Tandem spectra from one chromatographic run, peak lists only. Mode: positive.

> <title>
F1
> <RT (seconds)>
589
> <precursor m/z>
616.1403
Ion m/z	Abund
167.0538	315
168.0566	158
169.0486	129
216.9244	409
218.9206	235
223.0807	205
226.9558	375
239.0963	251
240.0905	338
241.1027	226
285.0090	245
286.0011	208
287.0004	264
299.0555	177
300.0617	145
301.0541	200
331.2259	256
355.0787	142
356.0714	376
357.0676	500
358.0692	443
359.0561	130
421.9893	214
494.2719	191
510.2703	164
511.2994	141
545.2263	145
616.1390	1000
$$$$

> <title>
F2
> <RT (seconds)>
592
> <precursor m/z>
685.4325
Ion m/z	Abund
685.4329	1000
$$$$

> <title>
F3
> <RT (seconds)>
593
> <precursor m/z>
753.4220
Ion m/z	Abund
158.9698	24
184.0795	24
200.9506	46
216.9199	62
226.9554	70
495.2696	36
551.3414	29
607.3840	23
663.4861	28
685.4348	1000
686.3088	36
686.4368	447
687.3461	20
687.3906	40
687.4373	105
727.4753	25
$$$$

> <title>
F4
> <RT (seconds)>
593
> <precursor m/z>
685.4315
Ion m/z	Abund
685.4312	1000
$$$$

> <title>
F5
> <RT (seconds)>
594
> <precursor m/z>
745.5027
Ion m/z	Abund
135.0023	93
146.9795	79
162.0586	51
184.0730	1000
185.0802	101
200.9494	185
226.9545	104
270.9757	145
286.9128	54
291.1638	51
292.9822	55
294.9276	61
336.9289	80
410.9640	73
462.3130	51
494.1836	51
494.2590	57
494.2889	78
498.2885	59
510.2643	75
561.2573	51
673.6308	123
674.6210	111
685.3638	109
685.4368	660
686.4214	229
687.4267	140
$$$$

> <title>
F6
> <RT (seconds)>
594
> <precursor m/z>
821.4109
Ion m/z	Abund
135.0033	41
157.0761	28
158.0912	28
158.1918	36
158.9639	40
162.0557	35
216.9214	130
226.9486	159
270.9671	39
273.1037	28
311.2965	31
342.9513	29
421.2302	104
422.2092	29
494.2308	30
494.2855	88
511.2784	37
542.2566	31
588.5281	69
641.6161	30
685.2056	30
685.3127	75
685.4304	1000
686.2801	36
686.4288	520
687.3986	103
687.4626	107
726.4733	37
$$$$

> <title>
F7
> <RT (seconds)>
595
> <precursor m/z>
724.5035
Ion m/z	Abund
588.5268	189
589.5315	75
685.4308	1000
686.4341	320
687.4371	47
$$$$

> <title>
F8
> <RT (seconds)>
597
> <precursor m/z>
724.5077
Ion m/z	Abund
542.4906	58
543.4902	29
588.5326	513
589.5331	211
590.5363	34
666.4779	40
685.4327	1000
686.4407	362
687.3859	24
687.4427	55
$$$$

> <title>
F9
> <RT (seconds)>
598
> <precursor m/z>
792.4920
Ion m/z	Abund
146.9825	111
158.9262	54
158.9646	1000
200.9527	31
216.9198	42
218.9220	36
226.9508	892
270.9301	32
315.0038	42
349.2134	34
454.8934	29
494.2862	60
542.4875	90
543.4988	70
588.3994	48
588.4586	72
588.5322	405
589.4419	37
589.5369	112
590.5262	76
611.4933	39
666.4826	131
667.4812	40
725.5170	56
725.5624	106
726.5452	46
731.5043	46
788.6799	40
$$$$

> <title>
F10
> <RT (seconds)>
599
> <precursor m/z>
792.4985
Ion m/z	Abund
135.0028	71
144.0780	58
146.9765	81
158.9640	1000
159.9755	51
160.9683	46
164.9226	47
184.0766	112
216.9253	80
226.9518	835
227.9481	62
325.2114	47
542.4804	109
543.5031	56
588.4219	59
588.5336	600
589.4574	67
589.5334	191
590.5321	64
643.6434	48
666.4813	261
667.4790	83
725.4531	55
725.5311	77
725.5580	96
726.5372	59
727.5222	45
727.5811	58
$$$$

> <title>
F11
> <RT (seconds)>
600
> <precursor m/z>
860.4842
Ion m/z	Abund
115.8966	38
146.9792	44
158.9645	410
192.0933	28
198.1246	94
199.1349	27
200.9533	30
216.9290	40
226.9519	1000
227.0096	23
227.9531	26
249.9185	33
270.9785	46
294.9379	59
317.9015	26
510.2888	27
542.4359	27
542.5039	56
588.4414	25
588.5276	172
589.5276	75
590.5583	28
666.4500	50
666.4946	70
667.4869	29
725.5230	70
725.5807	28
726.5724	28
$$$$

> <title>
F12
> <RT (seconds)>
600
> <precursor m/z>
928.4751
Ion m/z	Abund
158.9632	210
200.9434	28
213.0122	20
216.9259	36
223.9837	21
226.9516	1000
227.9551	34
260.9396	29
270.9671	22
294.9445	46
362.9219	66
365.1275	34
384.8426	25
494.2728	25
510.2819	26
588.5334	96
589.5378	55
666.4709	42
692.7828	20
725.4935	33
725.5652	114
726.5101	30
726.5608	54
727.5724	24
$$$$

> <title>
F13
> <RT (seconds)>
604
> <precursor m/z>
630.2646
Ion m/z	Abund
135.0056	53
158.9621	52
176.0589	48
218.9120	71
226.9536	264
287.9842	47
494.1862	134
494.2849	1000
495.2893	385
496.2520	50
560.2530	100
$$$$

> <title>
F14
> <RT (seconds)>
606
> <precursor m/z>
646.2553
Ion m/z	Abund
158.9660	123
176.0361	47
200.9482	85
202.9966	57
216.9237	49
226.9503	56
262.2509	105
265.2655	51
270.9619	44
339.1568	44
373.2415	48
494.2912	86
510.1781	93
510.2794	1000
511.2819	300
512.2870	117
588.5102	89
$$$$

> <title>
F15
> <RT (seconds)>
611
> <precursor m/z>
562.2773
Ion m/z	Abund
142.9456	65
172.0254	45
174.0231	42
175.0382	56
226.9405	49
264.2708	47
270.9772	47
283.3136	48
296.3084	43
299.1176	44
420.4616	46
450.9995	47
490.5102	44
494.2863	1000
495.2910	314
496.2941	68
559.5214	196
560.2433	67
560.4166	42
560.4580	44
560.5024	106
560.5413	70
$$$$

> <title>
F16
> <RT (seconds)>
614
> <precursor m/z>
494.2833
Ion m/z	Abund
135.0060	44
159.0064	25
222.9789	28
226.9545	36
258.2801	26
476.2782	26
494.2856	1000
$$$$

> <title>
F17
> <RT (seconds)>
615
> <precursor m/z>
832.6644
Ion m/z	Abund
158.9654	148
216.8841	56
216.9207	129
218.9110	81
218.9392	60
226.9486	455
244.9845	55
286.9666	56
294.9416	58
300.2726	45
314.9901	49
336.9256	47
352.8923	89
354.9062	56
362.9297	120
420.8748	55
421.1831	45
422.9138	44
428.9295	45
430.9098	49
494.2857	288
495.2849	170
630.2352	86
636.2003	76
709.4466	43
722.2325	45
830.4839	44
832.6713	1000
$$$$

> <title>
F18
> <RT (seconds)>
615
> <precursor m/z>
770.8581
Ion m/z	Abund
146.9806	161
158.9673	159
184.0719	192
205.0077	30
226.9520	1000
227.9601	41
242.0722	33
264.2581	44
265.9722	31
294.9382	78
295.9376	35
296.0143	41
338.9564	43
362.9157	108
400.2780	30
430.8759	31
430.9242	57
431.9309	33
495.2930	51
510.2809	146
511.2416	30
511.2746	57
530.1761	30
553.4952	30
563.4942	46
585.4916	53
709.4813	60
768.5572	68
$$$$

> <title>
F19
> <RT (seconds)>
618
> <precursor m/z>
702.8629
Ion m/z	Abund
106.9699	29
125.0013	48
158.9641	148
172.0335	22
184.0722	1000
185.0758	80
200.9566	48
216.9211	46
218.9197	23
226.8749	24
226.9509	988
227.9541	71
294.9484	59
350.9977	24
362.9334	58
430.9194	67
494.2965	25
495.2950	29
510.2832	125
633.4442	24
700.5911	24
701.3298	23
$$$$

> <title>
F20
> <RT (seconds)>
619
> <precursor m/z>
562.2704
Ion m/z	Abund
135.0029	44
158.9606	47
222.9568	49
222.9751	48
226.9415	42
243.9435	55
264.2636	72
494.2763	1000
495.2905	224
496.2815	104
559.5146	198
560.2409	41
560.4501	58
560.5036	102
$$$$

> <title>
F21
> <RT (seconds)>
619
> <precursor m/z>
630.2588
Ion m/z	Abund
158.9647	246
162.0523	120
225.0674	53
226.9172	88
226.9488	283
228.9541	55
250.2502	74
264.2633	58
288.0176	59
324.2015	66
492.2579	72
494.2877	1000
495.2668	429
560.2402	57
598.5876	72
628.5029	78
628.5588	133
$$$$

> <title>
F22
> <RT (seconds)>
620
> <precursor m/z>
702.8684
Ion m/z	Abund
125.0079	20
135.0017	24
158.9656	154
184.0730	1000
185.0785	43
226.9513	705
227.9507	47
294.9456	79
335.2198	29
362.9181	64
430.9146	32
510.2734	55
511.2858	29
636.2100	36
700.4827	20
$$$$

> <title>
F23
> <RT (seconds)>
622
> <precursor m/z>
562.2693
Ion m/z	Abund
135.0074	60
175.0414	40
176.0628	46
218.9229	50
226.9488	154
293.0676	39
494.2870	1000
495.2856	320
497.2249	70
559.5218	186
560.4621	56
560.5200	58
560.5681	48
$$$$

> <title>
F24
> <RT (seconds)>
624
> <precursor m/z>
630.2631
Ion m/z	Abund
158.9657	148
162.0461	63
216.9203	60
218.9240	76
226.9504	205
250.1594	43
250.2511	121
286.9182	74
287.1463	49
294.9445	42
494.2842	1000
495.2086	57
495.2777	221
598.5715	82
628.5505	181
$$$$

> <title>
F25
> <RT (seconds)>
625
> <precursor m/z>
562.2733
Ion m/z	Abund
135.0143	56
156.9820	52
158.9648	86
163.0298	52
218.9226	55
222.9718	60
226.9545	127
290.9696	54
300.1218	52
494.2397	309
494.2832	1000
495.2911	260
496.2648	86
559.4634	97
559.5179	244
560.4579	81
560.5377	66
$$$$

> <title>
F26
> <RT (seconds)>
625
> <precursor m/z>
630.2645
Ion m/z	Abund
158.9625	55
184.9656	39
217.0692	37
222.9745	50
226.9417	161
232.9082	42
250.2484	70
268.2661	58
292.9690	42
348.2666	51
494.1360	70
494.2048	128
494.2778	1000
495.2738	215
511.2842	42
513.3132	35
628.5396	80
$$$$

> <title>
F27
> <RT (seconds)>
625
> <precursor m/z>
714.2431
Ion m/z	Abund
104.1117	69
135.0027	118
216.9198	71
226.8982	56
226.9513	140
320.9445	54
373.2233	66
376.9055	56
398.8239	57
435.4142	55
451.2574	80
463.0365	67
494.2874	60
505.1362	55
510.1943	145
510.2794	1000
511.2882	372
512.2637	55
512.2961	58
532.8714	54
579.2772	67
646.2506	283
647.2589	55
$$$$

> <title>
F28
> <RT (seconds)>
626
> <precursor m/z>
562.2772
Ion m/z	Abund
101.0628	42
158.9613	49
176.0584	39
288.9733	48
492.2660	48
494.1818	50
494.2845	1000
495.2112	61
495.2724	223
496.2932	40
559.4634	70
559.5219	136
560.4883	53
560.5386	61
$$$$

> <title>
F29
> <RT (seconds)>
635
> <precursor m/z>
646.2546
Ion m/z	Abund
96.0832	47
135.0023	94
147.1198	40
226.9510	77
243.9461	54
264.2676	195
282.3176	44
299.1198	45
312.9496	47
437.1433	47
452.3899	42
495.2824	51
508.2654	41
510.2824	1000
511.1648	48
511.2869	370
512.2717	55
642.5662	115
643.5322	56
643.5826	151
644.5428	44
644.5942	41
$$$$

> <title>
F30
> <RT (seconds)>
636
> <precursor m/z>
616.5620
Ion m/z	Abund
236.2305	59
264.2636	85
274.8949	55
300.9753	31
336.3070	37
344.0018	31
421.1958	46
494.2820	112
510.2414	61
583.8074	36
616.5597	1000
$$$$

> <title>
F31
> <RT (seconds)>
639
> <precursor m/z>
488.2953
Ion m/z	Abund
135.0006	35
146.9818	21
158.9661	52
199.0764	23
216.9249	26
217.1240	20
224.1205	22
226.9521	39
284.9138	20
321.1197	29
321.1490	33
413.2543	108
414.2846	24
421.2340	72
427.2842	23
470.2147	22
470.2779	101
471.2718	22
471.3040	60
486.5025	42
488.2928	1000
$$$$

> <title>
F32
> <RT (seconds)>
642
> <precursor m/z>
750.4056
Ion m/z	Abund
135.0024	47
184.0726	31
226.9565	63
270.9762	37
616.4067	21
616.4430	30
616.5604	332
617.5566	106
686.6528	24
693.3529	25
709.1826	53
709.2275	49
709.3797	1000
710.3843	465
711.3821	516
712.2969	30
712.3873	141
713.3836	29
$$$$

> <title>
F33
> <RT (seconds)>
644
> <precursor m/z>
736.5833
Ion m/z	Abund
184.0723	36
226.9469	225
270.9786	61
298.3033	29
327.2243	34
338.9542	35
421.2289	36
668.4325	42
668.5935	1000
669.5109	82
669.5964	377
670.5991	112
671.5961	42
673.5217	64
691.4827	41
734.5909	38
$$$$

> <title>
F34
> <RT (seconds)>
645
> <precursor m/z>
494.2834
Ion m/z	Abund
126.1025	33
146.9866	34
308.0335	31
414.2101	30
492.2992	47
494.2836	1000
$$$$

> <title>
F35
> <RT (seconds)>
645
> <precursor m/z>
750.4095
Ion m/z	Abund
110.1059	60
125.0000	69
135.0020	145
158.9616	66
184.0734	223
216.9241	131
226.9547	189
270.9783	280
342.0967	60
408.9252	55
571.4460	73
616.5654	498
617.5084	83
617.5701	134
635.3125	56
653.3040	55
685.4613	54
685.6051	74
686.5461	76
696.3584	59
709.2704	100
709.3883	1000
710.3864	444
711.2339	79
711.2954	120
711.3779	678
712.3468	104
712.3861	147
$$$$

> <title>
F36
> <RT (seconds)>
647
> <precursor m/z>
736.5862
Ion m/z	Abund
135.0052	122
158.9641	193
190.8929	43
200.9529	52
226.9516	250
227.9312	42
244.9791	40
270.9877	89
363.2412	57
369.3442	43
412.3525	40
421.2391	62
488.2924	40
600.5066	43
668.4140	45
668.5938	1000
669.5970	585
670.5733	97
670.6055	132
$$$$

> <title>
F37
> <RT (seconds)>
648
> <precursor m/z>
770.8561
Ion m/z	Abund
95.0882	24
135.0080	24
140.0168	28
146.9745	83
158.9646	233
184.0696	66
200.9615	27
225.9814	24
226.8666	23
226.9510	1000
227.9520	49
270.9944	27
294.9438	116
362.9212	148
430.9177	92
494.2888	28
495.3070	37
498.9005	32
510.2899	46
563.4843	31
585.4786	23
586.5106	23
704.6194	52
$$$$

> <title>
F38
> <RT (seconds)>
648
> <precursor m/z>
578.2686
Ion m/z	Abund
158.9649	76
176.0707	53
236.9201	44
264.2540	54
376.9926	47
510.2767	1000
511.2011	67
511.2894	328
512.3016	103
$$$$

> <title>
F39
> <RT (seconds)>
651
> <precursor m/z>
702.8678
Ion m/z	Abund
134.9971	31
158.9645	258
159.9816	21
160.0381	31
184.0733	431
226.9524	1000
227.9530	48
294.9412	87
337.2274	22
362.9162	40
430.9192	29
494.2882	37
495.2333	37
495.2973	41
510.2709	27
510.3011	36
$$$$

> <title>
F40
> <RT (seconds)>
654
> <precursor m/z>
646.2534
Ion m/z	Abund
253.2714	43
262.2439	59
264.2704	227
336.9003	37
371.3631	38
495.3013	34
508.2567	34
510.1125	51
510.2780	1000
511.1476	44
511.2857	299
512.1923	42
512.2952	55
528.2639	36
642.5816	49
643.5784	59
644.5736	85
$$$$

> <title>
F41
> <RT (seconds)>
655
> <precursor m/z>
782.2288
Ion m/z	Abund
109.1000	53
142.0350	53
146.9786	121
158.9652	170
184.0752	183
226.9520	173
266.2903	56
314.0280	53
494.2812	143
495.2878	58
498.8904	57
510.2103	57
510.2744	1000
511.2128	53
511.2955	230
512.2919	82
575.4531	81
575.4969	146
576.4632	90
579.2437	76
597.4857	146
642.5675	81
644.5982	129
646.2504	211
647.2744	73
648.2441	71
721.4459	55
722.4874	56
$$$$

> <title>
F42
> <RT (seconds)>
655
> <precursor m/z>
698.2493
Ion m/z	Abund
134.9874	42
158.9641	127
176.0634	43
200.9485	61
216.9122	40
218.9198	63
226.9089	61
226.9492	381
270.9644	70
362.9122	74
478.1894	48
492.2042	42
494.1870	39
494.2818	1000
495.2415	54
495.2824	244
630.2682	80
630.5587	51
695.6358	42
$$$$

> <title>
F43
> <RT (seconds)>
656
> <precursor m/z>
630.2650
Ion m/z	Abund
135.0016	94
158.9674	147
167.0614	46
218.9080	50
226.9484	196
270.9790	46
294.9416	53
305.2605	46
358.9063	46
362.9247	50
383.2000	66
392.2404	62
494.1486	58
494.1838	58
494.2870	1000
494.4006	59
495.2141	78
495.2918	304
510.3081	53
560.2524	64
562.2579	48
574.4503	57
$$$$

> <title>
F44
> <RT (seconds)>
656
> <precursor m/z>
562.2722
Ion m/z	Abund
158.9267	42
158.9617	73
162.0513	48
226.9584	71
492.2746	44
494.1533	67
494.2816	1000
495.2848	322
496.2583	59
496.2945	104
497.2831	44
559.5185	125
560.2330	44
560.3036	66
560.5229	99
$$$$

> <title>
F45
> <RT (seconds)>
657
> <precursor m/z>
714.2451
Ion m/z	Abund
158.9706	104
197.0058	52
226.9425	71
306.9554	51
313.1630	53
373.2418	80
375.0300	57
494.2848	85
510.1212	65
510.2808	1000
511.2813	275
512.2632	50
512.2979	123
642.5741	66
644.5753	82
646.2476	227
647.2584	52
$$$$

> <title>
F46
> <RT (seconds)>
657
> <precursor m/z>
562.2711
Ion m/z	Abund
107.9567	40
226.9411	73
348.0540	36
494.1779	42
494.2841	1000
495.2133	39
495.2861	416
496.2898	112
559.5105	109
560.5228	44
$$$$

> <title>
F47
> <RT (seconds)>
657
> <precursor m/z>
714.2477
Ion m/z	Abund
226.9530	178
305.2163	51
324.9028	51
494.2796	86
508.2477	50
510.1580	76
510.2058	161
510.2821	1000
511.2173	86
511.2860	456
512.2787	78
644.5827	96
646.2578	163
711.3531	60
$$$$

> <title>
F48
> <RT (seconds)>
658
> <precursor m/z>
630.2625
Ion m/z	Abund
134.9976	79
158.9629	103
222.9746	45
226.9524	350
250.2545	72
294.9318	56
354.8824	51
358.9440	44
362.9333	70
494.2803	1000
495.2957	362
496.0879	58
496.3009	50
497.2985	56
560.2474	70
562.2686	57
574.4398	59
627.3776	45
627.5753	45
$$$$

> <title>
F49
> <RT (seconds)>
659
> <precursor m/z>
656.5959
Ion m/z	Abund
135.0013	103
158.9671	73
314.9874	71
315.1156	53
376.3491	54
451.2509	58
488.3011	92
656.5883	1000
$$$$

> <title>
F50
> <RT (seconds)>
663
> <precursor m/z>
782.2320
Ion m/z	Abund
132.9874	56
134.9939	112
146.9782	218
147.9857	57
162.0394	51
184.0759	79
200.9445	84
226.9556	188
270.9754	87
448.2807	54
495.2827	62
510.0764	63
510.2767	1000
511.2850	412
512.2830	71
575.4963	85
576.5206	86
598.4924	86
630.5759	98
631.5876	78
646.1776	93
646.2536	169
647.2137	51
647.2566	58
647.2999	61
648.2392	51
656.5876	56
780.5475	81
$$$$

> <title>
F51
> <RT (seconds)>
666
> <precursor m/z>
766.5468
Ion m/z	Abund
146.9810	47
158.9697	46
184.0708	49
226.9462	279
270.9795	30
294.9354	59
318.9221	28
362.9313	71
430.9187	28
485.3115	39
493.2325	31
494.2804	322
495.2874	123
630.2712	45
630.3760	89
630.4307	69
630.5718	1000
631.3874	32
631.4543	45
631.5756	422
632.5095	38
632.5842	68
633.5737	39
709.4885	43
763.1782	60
764.1657	61
764.5701	39
$$$$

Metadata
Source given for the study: animalia
Acquired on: maXis
Preparation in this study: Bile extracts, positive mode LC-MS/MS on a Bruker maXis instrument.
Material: bile
Method: positive mode LC-MS/MS, maXis
Study: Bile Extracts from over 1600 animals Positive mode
